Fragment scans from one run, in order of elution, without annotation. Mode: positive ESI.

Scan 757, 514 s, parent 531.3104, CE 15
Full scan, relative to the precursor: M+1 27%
79.872(2)
88.016(2)
101.896(2)
107.110(2)
111.065(2)
223.959(2)
286.756(2)
316.942(5)
319.791(1)
351.724(2)
372.854(3)
421.345(3)
456.177(2)
468.310(2)
476.051(2)
493.496(2)
495.380(2)
499.190(2)
515.980(2)
519.686(2)
529.345(2)
531.311(100)

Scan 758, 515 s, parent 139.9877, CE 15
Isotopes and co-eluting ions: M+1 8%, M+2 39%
60.066(34)
98.961(100)
100.956(18)
121.957(25)
126.957(28)

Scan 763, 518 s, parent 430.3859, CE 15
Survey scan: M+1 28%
58.013(5)
82.983(7)
96.981(7)
148.953(7)
153.952(9)
156.133(5)
165.047(64)
227.140(6)
242.844(8)
267.008(6)
274.279(8)
292.104(9)
311.293(100)
312.292(7)
312.297(15)
335.752(6)
345.148(7)
351.104(7)
359.909(11)
427.837(5)
430.380(8)
430.387(9)

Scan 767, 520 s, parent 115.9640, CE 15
79.697(100)
101.405(93)

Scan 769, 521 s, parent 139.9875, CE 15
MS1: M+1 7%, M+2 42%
60.909(38)
60.971(45)
65.080(37)
69.066(73)
71.993(41)
74.097(69)
75.931(38)
79.046(32)
81.981(44)
84.944(45)
98.998(31)
101.002(41)
105.865(49)
110.870(44)
113.085(100)
114.906(47)
115.973(45)
116.052(79)
123.953(58)
125.001(60)
134.881(44)
138.033(53)

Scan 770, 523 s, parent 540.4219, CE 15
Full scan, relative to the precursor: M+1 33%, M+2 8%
119.066(20)
123.114(19)
123.118(24)
145.048(15)
174.189(15)
283.260(53)
284.269(17)
290.153(22)
301.163(20)
340.320(100)
341.317(24)
358.861(19)
377.465(22)
406.456(45)
414.226(24)
419.219(19)
442.374(30)
463.245(35)
497.264(18)
513.472(19)
534.371(18)
540.420(51)

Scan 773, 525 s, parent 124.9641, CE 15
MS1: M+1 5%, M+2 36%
83.062(100)

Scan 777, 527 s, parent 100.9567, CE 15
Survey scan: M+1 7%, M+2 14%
76.087(87)
82.604(100)

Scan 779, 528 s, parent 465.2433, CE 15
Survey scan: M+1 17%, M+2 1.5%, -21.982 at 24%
102.091(6)
110.987(8)
147.054(6)
158.977(6)
202.106(7)
211.906(7)
228.969(11)
246.023(13)
274.088(8)
302.084(14)
302.090(8)
306.760(6)
311.292(58)
311.298(25)
311.729(8)
367.082(11)
368.347(100)
369.331(7)
369.353(9)
406.984(7)
411.130(7)
426.270(13)

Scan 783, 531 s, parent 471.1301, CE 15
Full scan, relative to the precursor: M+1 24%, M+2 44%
59.061(43)
120.058(70)
165.048(100)
166.833(20)
184.885(18)
193.120(31)
202.138(35)
225.042(22)
251.963(16)
273.130(33)
331.821(16)
354.033(19)
361.027(18)
367.144(17)
377.754(22)
383.311(37)
383.781(19)
388.229(22)
399.262(17)
402.395(18)
425.938(21)
471.132(19)

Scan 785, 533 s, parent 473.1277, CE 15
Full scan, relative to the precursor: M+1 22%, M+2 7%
104.106(18)
114.969(17)
137.042(20)
165.051(100)
167.002(32)
179.996(21)
198.022(27)
200.862(21)
213.025(22)
251.049(18)
274.131(21)
307.110(42)
308.114(20)
342.237(27)
357.707(29)
362.285(18)
363.160(27)
364.113(17)
426.061(18)
431.804(21)
446.210(18)
469.289(21)

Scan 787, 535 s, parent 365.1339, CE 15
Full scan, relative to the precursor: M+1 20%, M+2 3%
88.076(11)
106.085(10)
119.085(8)
133.100(6)
133.918(7)
134.875(5)
136.823(7)
147.120(7)
161.133(5)
188.227(7)
198.065(6)
231.922(5)
236.897(6)
242.933(5)
243.090(6)
243.097(10)
244.105(10)
250.758(6)
253.144(5)
306.246(5)
333.889(5)
365.135(100)

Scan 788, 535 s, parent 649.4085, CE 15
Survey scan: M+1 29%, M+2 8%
264.267(1)
449.229(1)
449.244(1)
556.332(1)
647.304(1)
649.409(100)

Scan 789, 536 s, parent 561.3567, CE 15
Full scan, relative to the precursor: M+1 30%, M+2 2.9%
77.036(1)
561.356(100)

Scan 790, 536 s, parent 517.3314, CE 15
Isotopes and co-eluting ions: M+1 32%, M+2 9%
104.106(1)
153.069(1)
165.049(1)
176.933(1)
202.106(1)
313.281(1)
314.274(1)
319.115(1)
331.375(1)
372.130(1)
378.343(1)
446.386(1)
459.244(3)
462.256(1)
470.242(1)
476.289(1)
496.300(1)
497.799(1)
499.569(1)
501.382(1)
517.331(100)

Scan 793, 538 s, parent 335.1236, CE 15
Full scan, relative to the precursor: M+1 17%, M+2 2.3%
60.941(3)
118.876(3)
122.992(5)
126.162(3)
131.950(4)
135.971(3)
184.134(3)
184.993(4)
200.032(4)
209.019(3)
234.756(4)
243.997(4)
249.125(4)
259.108(4)
259.915(3)
266.103(3)
277.095(5)
282.098(4)
295.197(3)
297.779(3)
317.741(3)
335.123(100)

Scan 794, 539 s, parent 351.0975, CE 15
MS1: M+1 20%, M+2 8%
96.921(30)
120.045(73)
138.132(22)
165.045(65)
170.073(100)
170.847(22)
203.114(31)
220.097(23)
226.933(44)
227.867(23)
228.005(24)
243.882(36)
253.040(28)
267.099(22)
268.934(19)
279.062(41)
297.084(32)
306.084(26)
308.250(18)
323.209(20)
338.301(76)
342.384(20)

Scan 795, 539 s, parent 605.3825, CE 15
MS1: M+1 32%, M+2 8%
165.048(2)
405.210(1)
445.286(4)
517.335(1)
605.382(100)

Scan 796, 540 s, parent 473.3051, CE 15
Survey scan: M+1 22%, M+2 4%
89.088(7)
95.965(5)
107.073(7)
108.106(6)
123.114(17)
125.002(8)
132.068(5)
165.047(49)
166.052(7)
166.157(5)
167.001(5)
203.108(8)
212.144(5)
251.040(6)
293.108(6)
293.151(6)
349.181(6)
390.337(7)
420.233(9)
426.465(7)
471.195(5)
473.303(100)

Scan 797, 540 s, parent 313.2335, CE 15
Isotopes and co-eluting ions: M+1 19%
105.070(23)
117.960(25)
130.893(17)
145.853(31)
149.025(34)
150.967(18)
153.067(22)
165.072(23)
167.917(25)
173.079(21)
178.966(17)
202.053(39)
211.145(19)
219.989(39)
221.250(22)
230.138(23)
248.122(36)
271.964(48)
273.094(24)
276.050(19)
281.013(26)
313.230(100)

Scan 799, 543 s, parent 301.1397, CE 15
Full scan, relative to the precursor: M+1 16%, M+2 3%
66.980(39)
99.991(64)
106.045(53)
107.072(44)
110.964(48)
156.900(52)
163.031(69)
177.210(50)
201.786(63)
220.094(59)
228.133(50)
238.217(39)
255.080(57)
267.226(49)
280.815(61)
284.232(39)
286.129(64)
286.809(43)
289.179(41)
291.897(50)
298.198(54)
301.137(100)

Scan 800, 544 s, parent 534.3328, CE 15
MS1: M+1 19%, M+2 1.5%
129.968(1)
184.888(1)
188.914(1)
242.123(1)
281.048(1)
283.048(1)
290.793(1)
295.849(1)
335.128(1)
361.270(1)
405.302(1)
412.343(1)
416.225(1)
434.689(1)
451.348(1)
453.001(1)
461.028(1)
489.566(1)
503.294(1)
507.070(1)
531.295(1)
534.334(100)

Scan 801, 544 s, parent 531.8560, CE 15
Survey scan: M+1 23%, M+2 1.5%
89.058(85)
123.118(55)
132.990(47)
133.087(100)
144.079(39)
177.109(98)
214.833(30)
221.139(35)
257.962(31)
286.994(46)
302.191(50)
331.292(33)
375.199(55)
378.995(33)
403.029(33)
418.172(31)
462.136(42)
463.238(35)
481.272(31)
495.214(39)
498.295(54)
526.815(40)

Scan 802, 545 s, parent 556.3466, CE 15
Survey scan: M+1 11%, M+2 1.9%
202.109(4)
217.118(3)
227.123(4)
257.072(6)
262.865(6)
275.123(3)
280.948(5)
283.267(4)
283.280(6)
285.075(4)
301.730(5)
361.058(7)
390.049(4)
402.680(3)
428.685(4)
437.094(3)
458.978(7)
465.106(4)
485.758(4)
515.424(5)
526.459(4)
556.345(100)

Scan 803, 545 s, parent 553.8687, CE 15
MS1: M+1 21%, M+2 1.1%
82.031(66)
89.059(100)
129.037(56)
135.028(62)
140.069(61)
144.933(48)
164.985(95)
217.109(50)
285.183(67)
297.063(52)
337.726(80)
354.700(61)
356.220(77)
419.216(53)
431.033(53)
463.752(48)
473.665(55)
487.263(55)
492.658(48)
496.418(97)
512.319(58)
525.271(80)

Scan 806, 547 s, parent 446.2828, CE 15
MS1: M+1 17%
132.068(2)
165.048(49)
166.048(2)
167.043(2)
427.275(7)
428.279(2)
429.264(2)
446.283(100)

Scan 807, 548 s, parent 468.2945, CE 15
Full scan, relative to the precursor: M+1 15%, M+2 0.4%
123.119(2)
154.000(2)
154.089(1)
165.047(2)
182.100(1)
185.078(2)
203.110(1)
216.835(1)
224.778(2)
260.129(2)
285.179(3)
306.916(1)
317.109(2)
358.708(2)
403.234(2)
403.909(2)
421.335(1)
434.739(2)
449.196(2)
457.147(2)
464.389(2)
468.295(100)

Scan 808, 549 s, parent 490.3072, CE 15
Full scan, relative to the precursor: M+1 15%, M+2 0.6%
93.068(38)
120.833(42)
123.116(38)
124.972(46)
165.050(83)
229.187(42)
245.984(39)
268.994(45)
290.017(95)
296.243(44)
301.200(45)
306.092(38)
334.254(46)
340.053(56)
350.706(39)
365.162(36)
369.685(100)
371.956(43)
372.801(49)
374.223(40)
486.097(60)
490.311(97)

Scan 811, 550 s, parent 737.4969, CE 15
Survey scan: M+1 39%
737.451(1)
737.497(100)

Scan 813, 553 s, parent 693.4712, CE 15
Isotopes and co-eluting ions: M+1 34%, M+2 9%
107.862(2)
149.132(2)
187.111(2)
191.178(2)
205.196(2)
213.107(2)
220.140(2)
281.158(2)
346.064(2)
418.338(2)
438.713(2)
460.010(2)
507.141(2)
571.841(3)
579.342(3)
592.857(2)
639.135(2)
645.522(3)
659.404(2)
677.584(2)
693.463(91)
693.479(100)

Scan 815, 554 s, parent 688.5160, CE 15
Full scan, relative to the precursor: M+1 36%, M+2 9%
81.031(45)
89.057(46)
149.096(44)
184.074(38)
213.111(64)
251.190(60)
268.818(38)
315.232(41)
319.180(70)
319.226(50)
320.223(46)
373.211(37)
399.731(41)
465.269(57)
473.404(46)
498.313(39)
508.680(42)
518.603(64)
585.008(45)
605.411(37)
673.405(74)
688.518(100)

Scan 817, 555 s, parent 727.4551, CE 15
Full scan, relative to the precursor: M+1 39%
463.248(1)
641.346(3)
642.352(1)
727.454(100)

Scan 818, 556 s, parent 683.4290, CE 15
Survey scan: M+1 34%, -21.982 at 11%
331.171(1)
597.319(4)
598.324(1)
683.429(100)

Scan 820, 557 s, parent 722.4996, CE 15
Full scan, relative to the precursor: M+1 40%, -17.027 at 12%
87.047(33)
89.060(40)
133.081(30)
184.073(38)
185.081(22)
187.148(20)
205.078(26)
291.228(37)
383.113(34)
383.323(25)
383.331(50)
384.328(28)
443.246(22)
457.368(51)
462.275(24)
522.783(26)
647.413(24)
679.809(22)
688.924(54)
705.463(30)
705.480(24)
722.505(100)

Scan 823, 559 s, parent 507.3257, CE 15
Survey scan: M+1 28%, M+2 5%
155.068(1)
171.062(1)
243.120(1)
381.186(1)
421.217(3)
422.220(1)
507.325(100)

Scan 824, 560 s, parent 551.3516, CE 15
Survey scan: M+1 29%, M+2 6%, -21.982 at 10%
199.093(1)
287.144(1)
465.244(3)
551.352(100)

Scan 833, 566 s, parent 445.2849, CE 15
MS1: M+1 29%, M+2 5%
132.069(23)
144.981(17)
156.039(12)
161.021(14)
165.046(25)
165.056(12)
166.052(32)
172.070(18)
215.066(16)
221.135(12)
237.010(16)
299.191(13)
314.145(16)
330.667(12)
333.252(17)
361.172(20)
400.396(14)
403.184(13)
405.956(18)
426.258(74)
429.276(17)
445.287(100)

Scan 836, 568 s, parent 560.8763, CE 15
89.061(58)
121.064(100)
121.067(29)
133.086(50)
195.100(43)
209.118(46)
225.977(30)
249.998(36)
261.220(60)
305.250(36)
333.193(39)
375.202(31)
378.217(51)
418.466(33)
444.264(66)
463.253(63)
507.145(36)
519.322(40)
523.009(29)
527.267(41)
544.389(33)
551.295(29)

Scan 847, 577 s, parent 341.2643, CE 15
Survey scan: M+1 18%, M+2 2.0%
81.032(1)
95.086(1)
147.115(1)
262.773(1)
329.767(1)
341.265(100)

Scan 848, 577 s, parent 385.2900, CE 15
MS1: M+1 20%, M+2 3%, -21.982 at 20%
86.096(1)
105.067(1)
119.017(1)
124.999(4)
165.045(1)
179.029(1)
184.071(3)
184.889(2)
184.974(1)
185.076(1)
215.094(1)
215.175(1)
262.253(1)
264.271(4)
284.175(1)
353.330(1)
361.125(1)
385.290(100)

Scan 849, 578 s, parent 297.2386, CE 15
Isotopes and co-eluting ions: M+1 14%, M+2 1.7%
128.062(29)
130.157(34)
131.084(49)
147.091(40)
158.094(29)
163.031(60)
165.975(42)
185.888(32)
186.224(32)
187.871(32)
192.083(43)
202.171(40)
214.121(58)
215.887(62)
231.150(45)
233.021(36)
237.048(29)
238.099(100)
239.095(46)
243.004(49)
273.147(31)
297.237(38)

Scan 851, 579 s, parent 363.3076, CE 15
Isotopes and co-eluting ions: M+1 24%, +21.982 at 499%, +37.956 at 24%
95.084(30)
111.036(23)
127.984(32)
145.104(30)
146.080(28)
147.115(22)
164.039(29)
164.045(89)
184.089(30)
190.016(41)
202.124(44)
211.072(25)
219.096(23)
225.122(30)
233.021(100)
243.052(31)
253.100(27)
261.144(38)
266.115(35)
307.152(35)
325.214(58)
344.127(25)

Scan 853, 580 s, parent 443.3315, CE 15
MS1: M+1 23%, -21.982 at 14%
165.047(2)
215.063(2)
216.066(1)
216.072(1)
229.078(1)
243.094(1)
244.096(1)
425.260(8)
426.262(2)
427.251(1)
443.332(100)

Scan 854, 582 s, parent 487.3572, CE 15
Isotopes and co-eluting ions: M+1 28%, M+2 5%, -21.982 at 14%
487.321(1)
487.357(100)

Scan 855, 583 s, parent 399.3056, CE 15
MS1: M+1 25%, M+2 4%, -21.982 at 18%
86.095(1)
125.000(1)
165.048(1)
184.072(2)
185.074(1)
264.266(2)
269.186(1)
283.261(1)
399.306(100)

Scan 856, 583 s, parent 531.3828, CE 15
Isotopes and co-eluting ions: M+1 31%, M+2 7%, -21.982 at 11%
89.059(1)
119.087(1)
165.048(1)
180.032(1)
202.111(1)
280.183(1)
353.102(1)
401.776(1)
423.211(1)
493.132(1)
501.218(1)
528.315(1)
531.382(100)

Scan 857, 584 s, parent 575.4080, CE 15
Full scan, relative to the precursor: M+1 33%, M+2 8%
179.024(1)
179.030(1)
564.767(1)
575.408(100)

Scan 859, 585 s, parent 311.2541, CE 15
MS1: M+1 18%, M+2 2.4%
55.084(3)
62.064(2)
77.914(3)
84.998(2)
98.002(2)
100.997(2)
101.940(3)
104.079(3)
112.099(2)
119.985(3)
159.095(4)
163.892(3)
185.932(4)
210.059(3)
235.986(2)
243.157(2)
246.757(2)
261.228(2)
265.985(3)
301.183(2)
302.826(3)
311.255(100)

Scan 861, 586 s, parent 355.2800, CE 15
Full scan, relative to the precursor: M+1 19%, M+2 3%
81.071(1)
127.076(1)
135.094(1)
148.120(1)
167.083(1)
177.161(1)
219.916(1)
228.096(1)
248.102(1)
270.186(1)
312.267(1)
313.199(1)
337.127(1)
342.974(1)
355.280(100)

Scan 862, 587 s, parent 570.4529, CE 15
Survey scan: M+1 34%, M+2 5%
95.082(27)
133.084(38)
179.029(45)
184.075(29)
257.232(25)
271.150(38)
311.125(25)
363.149(28)
378.911(100)
405.423(32)
430.218(35)
466.807(28)
483.217(37)
489.912(27)
516.771(30)
530.464(34)
531.521(31)
532.812(39)
536.102(31)
553.412(39)
555.431(26)
558.643(30)

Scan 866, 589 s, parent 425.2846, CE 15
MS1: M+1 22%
425.284(100)

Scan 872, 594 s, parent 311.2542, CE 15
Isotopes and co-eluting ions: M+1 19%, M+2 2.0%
91.054(17)
130.034(16)
149.023(28)
159.017(12)
184.098(20)
201.163(32)
213.878(16)
224.122(18)
226.121(23)
228.074(14)
232.774(17)
241.093(18)
243.000(16)
245.837(14)
264.169(14)
267.184(14)
270.270(15)
271.862(16)
290.086(14)
296.143(18)
307.931(24)
311.255(100)

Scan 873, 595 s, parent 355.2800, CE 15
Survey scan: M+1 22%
87.042(5)
91.053(8)
112.987(5)
139.079(7)
143.966(9)
146.098(9)
157.100(11)
183.092(4)
199.196(6)
200.859(5)
208.899(5)
210.129(5)
267.824(7)
269.102(13)
281.988(6)
284.269(9)
285.146(5)
288.067(5)
317.172(4)
319.297(10)
334.025(4)
355.280(100)

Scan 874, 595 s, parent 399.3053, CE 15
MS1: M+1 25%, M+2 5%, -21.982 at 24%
54.966(25)
86.096(58)
98.983(39)
147.115(21)
156.090(22)
165.046(98)
177.091(23)
184.074(53)
185.074(55)
264.273(71)
265.269(61)
300.039(22)
300.137(21)
301.107(27)
310.309(28)
336.327(22)
343.026(36)
349.246(25)
357.198(61)
358.204(31)
399.301(100)
399.310(82)

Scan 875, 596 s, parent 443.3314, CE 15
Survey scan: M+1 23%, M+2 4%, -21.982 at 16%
105.035(27)
111.080(34)
134.065(28)
155.995(27)
165.049(100)
168.090(16)
177.050(19)
181.085(19)
187.031(21)
226.268(16)
243.084(21)
275.082(19)
291.794(20)
294.053(19)
297.216(35)
298.047(16)
334.162(16)
361.225(16)
407.246(16)
409.276(23)
425.255(26)
443.331(70)

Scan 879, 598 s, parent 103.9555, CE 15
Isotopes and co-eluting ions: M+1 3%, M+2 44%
53.486(100)

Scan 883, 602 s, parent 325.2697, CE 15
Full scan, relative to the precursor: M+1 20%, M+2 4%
81.876(8)
84.037(11)
93.961(8)
113.060(8)
113.064(8)
127.001(8)
127.054(9)
165.045(11)
173.031(8)
203.925(9)
204.221(11)
215.094(12)
220.073(9)
223.880(9)
226.214(9)
246.077(9)
253.942(8)
268.022(9)
292.084(9)
298.144(8)
325.265(33)
325.273(100)

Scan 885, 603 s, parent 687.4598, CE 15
187.112(1)
318.211(1)
319.217(1)
319.226(1)
405.207(2)
529.990(1)
530.558(1)
551.609(1)
572.942(1)
587.363(1)
612.906(1)
625.572(1)
636.882(1)
638.258(1)
644.695(1)
646.480(1)
665.899(1)
679.418(1)
687.460(100)

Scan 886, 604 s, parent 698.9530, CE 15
229.142(13)
251.047(17)
252.267(12)
254.061(16)
283.259(99)
283.266(81)
317.209(100)
331.189(14)
333.198(38)
371.743(14)
496.297(15)
548.591(42)
555.842(21)
578.435(25)
587.141(17)
621.359(15)
636.900(21)
653.381(16)
657.396(20)
665.388(23)
667.579(17)
688.464(13)

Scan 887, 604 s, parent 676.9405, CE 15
147.105(4)
157.101(4)
161.128(4)
257.233(5)
349.142(3)
383.203(4)
383.327(100)
384.331(19)
384.340(5)
387.791(3)
405.066(4)
412.754(5)
475.279(3)
477.737(5)
513.369(3)
564.029(7)
593.501(6)
609.642(4)
630.754(4)
631.396(3)
651.750(3)

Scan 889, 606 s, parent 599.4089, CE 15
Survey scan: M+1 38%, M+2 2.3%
79.940(1)
109.103(1)
179.027(1)
224.837(1)
231.257(1)
264.157(1)
271.930(1)
283.259(2)
283.300(1)
284.262(1)
298.303(1)
412.245(1)
423.812(1)
452.723(1)
531.792(1)
532.220(1)
545.105(1)
547.183(1)
563.359(1)
590.323(1)
599.410(100)

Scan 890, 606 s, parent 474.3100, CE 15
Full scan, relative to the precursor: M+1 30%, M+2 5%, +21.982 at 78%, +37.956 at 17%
142.080(4)
166.049(4)
174.190(6)
237.149(9)
250.062(61)
250.093(3)
251.069(4)
306.123(81)
307.130(10)
309.255(4)
359.223(6)
362.186(100)
363.188(25)
364.196(5)
365.036(5)
402.912(5)
409.130(4)
418.247(11)
429.931(5)
443.318(4)
444.093(4)
469.235(4)

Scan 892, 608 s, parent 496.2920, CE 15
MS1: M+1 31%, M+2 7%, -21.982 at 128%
87.042(8)
88.038(18)
89.058(25)
95.088(17)
158.965(8)
165.044(10)
165.125(6)
176.086(10)
179.027(7)
180.172(8)
201.051(7)
246.275(7)
270.133(6)
284.265(9)
327.076(14)
380.470(14)
381.243(18)
426.334(7)
443.235(16)
457.228(10)
479.388(8)
496.291(100)

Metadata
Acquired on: Waters SYNAPT G2-S
